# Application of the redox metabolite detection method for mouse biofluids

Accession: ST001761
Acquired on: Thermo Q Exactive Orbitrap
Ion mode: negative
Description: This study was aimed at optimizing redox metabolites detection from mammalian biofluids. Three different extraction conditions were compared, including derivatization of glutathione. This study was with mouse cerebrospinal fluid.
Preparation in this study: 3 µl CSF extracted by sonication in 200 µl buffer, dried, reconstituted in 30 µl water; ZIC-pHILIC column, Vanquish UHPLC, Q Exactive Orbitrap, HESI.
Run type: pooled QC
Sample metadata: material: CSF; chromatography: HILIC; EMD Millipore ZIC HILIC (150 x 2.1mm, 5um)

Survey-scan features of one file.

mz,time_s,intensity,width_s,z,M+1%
207.034,443,5.6e4,23,-,-
105.023,443,4.0e4,15,-,-
111.045,443,2.6e4,35,-,-
367.988,444,7.2e4,18,-,-
105.016,444,4.1e4,14,-,-
134.047,444,3.1e4,12,-,-
155.071,444,3.1e4,41,-,-
221.182,444,3.0e4,10,-,-
253.002,444,2.9e4,8,-,-
145.014,446,2.1e5,5,-,-
120.070,446,1.6e5,18,-,-
275.002,446,1.4e5,18,-,-
233.030,446,4.5e4,23,-,-
167.038,446,3.6e4,18,-,-
286.970,446,3.1e4,12,-,-
166.051,446,2.5e4,29,-,-
125.061,446,2.4e4,11,-,-
141.056,446,2.3e4,6,-,-
96.977,447,1.0e5,8,-,-
305.032,447,9.7e4,20,-,-
320.043,447,3.9e4,8,-,-
245.078,447,2.9e4,14,-,-
149.046,447,2.8e4,21,-,-
223.134,447,2.7e4,11,-,-
304.981,447,2.5e4,17,-,-
320.099,447,2.5e4,3,-,-
131.071,447,2.3e4,45,-,-
151.996,449,7.9e4,9,-,-
215.067,449,4.8e4,17,-,-
145.123,449,4.6e4,98,-,-
144.030,449,3.7e4,56,-,-
105.056,449,2.5e4,48,-,-
151.076,449,2.4e4,12,-,-
115.076,450,4.2e5,27,1,10
180.067,450,2.0e5,20,-,-
151.061,450,1.2e5,21,-,-
235.170,450,9.0e4,103,-,-
212.076,450,4.5e4,23,-,-
100.040,450,3.8e4,63,-,-
124.040,450,3.6e4,26,-,-
